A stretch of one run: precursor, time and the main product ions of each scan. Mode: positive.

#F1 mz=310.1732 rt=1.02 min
213.122 100
126.053 25
310.177 25
116.072 23
182.078 21
129.102 21
110.070 20
152.066 20
195.114 18
136.073 17
214.127 16
167.118 15
198.090 15
225.096 13
254.161 13
223.104 12
260.090 12
119.049 11

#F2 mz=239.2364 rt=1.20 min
148.074 100
121.067 52
130.063 31
149.075 29
138.002 14
111.094 14
103.055 13
120.078 13
132.052 13
145.943 13
153.998 12
152.973 12
162.013 12
140.003 11
107.052 11
120.014 11
131.050 11
195.090 11

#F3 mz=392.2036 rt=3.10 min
215.139 100
133.061 61
338.146 56
129.101 33
141.100 30
110.072 28
320.139 27
281.123 27
136.061 23
143.117 21
217.079 20
354.674 20
267.107 19
354.171 18
147.112 17
234.106 17
226.152 17
385.192 16

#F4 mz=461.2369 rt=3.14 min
233.111 100
201.122 95
127.087 43
229.115 41
211.106 40
155.081 35
183.113 32
215.100 28
348.170 27
187.107 24
129.101 24
110.071 22
326.134 22
226.120 18
136.062 18
197.126 17
118.087 17
344.147 16

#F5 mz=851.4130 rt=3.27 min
851.417 100
244.163 66
204.089 41
346.127 40
273.152 37
491.168 32
366.139 30
574.211 28
608.260 25
531.212 25
431.172 25
807.999 24
241.130 22
732.423 20
529.218 20
215.133 20
441.733 20
289.182 19

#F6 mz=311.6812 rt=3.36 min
129.103 100
110.072 88
120.082 70
136.074 42
173.127 31
155.082 26
187.105 26
201.123 22
156.077 22
183.149 20
157.138 18
132.079 18
175.119 17
130.107 16
260.196 16
226.158 15
199.183 15
156.097 15

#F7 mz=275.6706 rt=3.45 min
110.072 100
120.081 77
235.117 55
166.062 48
209.101 28
181.110 26
162.101 25
166.083 22
138.064 20
207.125 19
131.051 18
236.123 15
156.079 15
111.078 14
129.102 11
178.075 10
167.090 10
103.053 10

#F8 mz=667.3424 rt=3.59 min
230.113 100
325.149 25
231.116 16
297.155 13
392.217 11
438.232 10
298.154 8
120.077 7
343.193 7
279.134 6
242.150 6
166.082 6
212.142 6
326.149 6
535.088 6
129.068 5
126.056 5
227.113 5

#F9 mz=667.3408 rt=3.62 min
230.113 100
325.148 60
297.153 32
231.116 17
343.196 14
298.155 12
438.236 12
199.071 11
200.106 10
183.151 9
326.150 8
213.085 8
201.124 8
503.263 7
410.238 7
496.215 7
187.074 6
180.097 6

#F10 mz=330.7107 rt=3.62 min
173.127 100
129.101 64
136.077 43
232.142 42
120.081 36
285.202 34
283.133 29
174.131 27
221.095 25
177.103 24
197.102 24
234.174 23
209.131 22
242.184 22
257.089 22
198.131 22
263.141 22
197.126 21

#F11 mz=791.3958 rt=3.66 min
435.189 100
506.227 24
436.192 22
357.211 22
791.392 17
286.177 14
437.194 14
454.261 12
417.178 9
358.218 8
286.138 7
186.076 7
438.189 7
488.236 7
173.099 7
642.341 7
256.136 7
581.311 7

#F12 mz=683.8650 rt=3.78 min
683.865 100
681.381 38
203.104 36
566.318 28
470.359 27
229.154 24
254.153 23
682.338 23
467.260 22
187.110 22
500.291 21
230.160 20
663.299 19
416.712 19
230.110 18
470.294 17
465.873 17
501.080 17

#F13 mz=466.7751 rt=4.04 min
201.122 100
428.286 46
229.117 32
169.097 10
202.125 10
136.075 10
132.100 7
183.113 7
429.288 7
199.175 6
230.121 6
265.149 6
120.082 6
147.111 6
250.159 6
197.126 5
235.108 5
130.089 5

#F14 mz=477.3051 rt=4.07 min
227.174 100
199.180 84
215.136 15
228.175 15
307.678 14
397.205 13
200.180 12
166.083 12
331.235 12
229.151 11
285.124 10
364.218 9
201.123 9
120.080 9
129.102 8
218.144 8
308.178 7
129.066 7

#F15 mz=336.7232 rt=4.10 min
327.215 100
299.216 75
132.102 44
214.130 37
282.190 29
328.210 28
197.102 25
233.151 23
300.221 21
326.228 21
215.139 20
120.082 17
186.131 17
169.108 15
188.069 14
310.182 14
143.118 14
285.187 13

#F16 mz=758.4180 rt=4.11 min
187.106 100
288.155 34
188.109 18
185.165 12
665.872 8
213.157 8
401.240 7
166.089 7
289.165 6
229.155 5
270.194 5
614.829 5
496.264 5
300.191 5
615.363 5
293.223 5
263.158 5
295.679 5

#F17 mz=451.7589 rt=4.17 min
173.128 100
201.122 22
351.699 16
174.131 12
254.161 10
401.227 8
118.086 7
293.162 6
230.078 6
229.157 5
352.199 5
175.132 5
128.106 4
449.235 4
302.171 4
184.071 4
255.162 4
199.180 4

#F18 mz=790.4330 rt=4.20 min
350.169 100
588.338 88
342.203 66
589.344 47
441.271 45
560.342 42
203.103 37
489.271 29
590.346 24
263.132 22
449.238 22
213.156 21
376.178 21
442.272 20
343.209 19
490.279 19
434.248 18
274.101 17

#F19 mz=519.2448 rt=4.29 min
120.081 100
129.104 22
215.138 14
136.075 13
241.080 10
173.129 10
121.083 9
243.133 9
197.128 9
213.083 9
171.111 8
103.055 8
132.100 8
185.088 8
456.282 8
143.117 8
187.142 8
279.171 7

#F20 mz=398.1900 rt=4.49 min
120.080 100
110.070 34
166.085 25
336.831 24
197.103 20
315.113 19
231.108 17
189.101 16
387.270 16
159.089 15
158.060 15
170.094 15
155.096 15
261.164 14
388.191 14
234.043 14
301.218 14
304.178 14

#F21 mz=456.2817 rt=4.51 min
229.153 100
201.121 75
173.126 73
242.148 43
120.082 38
257.123 35
442.263 29
132.104 27
353.189 23
370.203 23
197.125 22
182.079 22
227.170 20
452.295 20
144.087 19
230.150 19
371.212 19
166.087 17

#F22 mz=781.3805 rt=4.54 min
406.161 100
259.089 57
407.166 44
519.245 38
184.073 34
650.280 33
521.244 27
263.139 26
473.238 25
444.167 23
520.253 21
229.125 21
501.235 20
474.264 19
388.155 19
523.289 17
216.134 17
245.127 17

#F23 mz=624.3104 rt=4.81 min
622.029 100
247.109 24
187.142 13
185.163 11
215.135 7
437.186 6
605.763 6
176.102 6
153.106 5
201.103 5
187.103 5
129.101 5
219.147 5
398.214 5
512.109 5
221.131 5
365.209 5
203.132 5

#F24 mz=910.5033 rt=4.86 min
169.133 100
486.235 82
425.275 62
229.153 56
682.356 51
487.239 30
459.238 29
684.360 22
197.129 21
654.357 20
583.268 19
683.370 19
426.280 17
596.244 17
159.094 17
302.206 16
116.074 15
247.124 15

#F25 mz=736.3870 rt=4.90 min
229.153 100
734.564 26
136.075 21
230.153 20
184.074 19
456.278 17
438.199 17
195.121 15
159.090 15
505.312 14
237.158 13
173.089 13
437.200 13
495.308 13
185.088 13
231.182 13
166.107 12
495.582 12

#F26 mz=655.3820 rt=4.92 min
571.326 100
442.265 98
359.175 86
472.258 70
458.239 65
572.324 65
543.327 51
443.272 44
554.305 40
440.287 37
444.262 36
325.182 34
246.090 32
622.351 30
118.083 28
227.174 28
441.293 27
326.241 23

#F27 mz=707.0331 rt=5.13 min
229.154 100
246.091 28
187.113 25
230.153 21
132.102 19
217.129 16
218.096 16
563.540 16
437.198 14
376.225 14
510.283 13
353.098 13
155.099 12
215.139 12
346.170 12
136.078 12
408.172 12
477.261 12

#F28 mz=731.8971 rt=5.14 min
184.071 100
120.083 22
419.195 19
201.084 18
294.330 16
266.172 16
202.097 16
486.262 15
82.073 15
550.828 15
386.731 15
337.105 14
486.205 14
274.154 14
317.149 13
516.894 13
132.107 13
199.115 13

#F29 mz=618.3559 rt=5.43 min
339.285 100
231.169 88
326.237 67
495.259 51
262.120 50
232.170 48
56.008 42
266.165 39
201.111 38
367.187 38
431.234 38
583.144 38
175.108 38
327.711 38
460.879 38
390.175 37
571.305 37
132.109 36

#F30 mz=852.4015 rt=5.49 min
437.192 100
438.203 26
185.161 13
217.114 10
374.245 9
140.067 8
120.088 8
808.005 8
201.122 8
447.147 8
693.792 7
721.175 7
204.091 7
582.261 7
365.294 7
435.202 7
184.075 6
612.135 6

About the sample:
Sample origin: Homo sapiens
Instrument: maXis
Run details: clinical group: cystic fibrosis; material: cystic fibrosis sputum; treatment: uncultured sputum
Project: WinCF pH Experiment Dec 2015
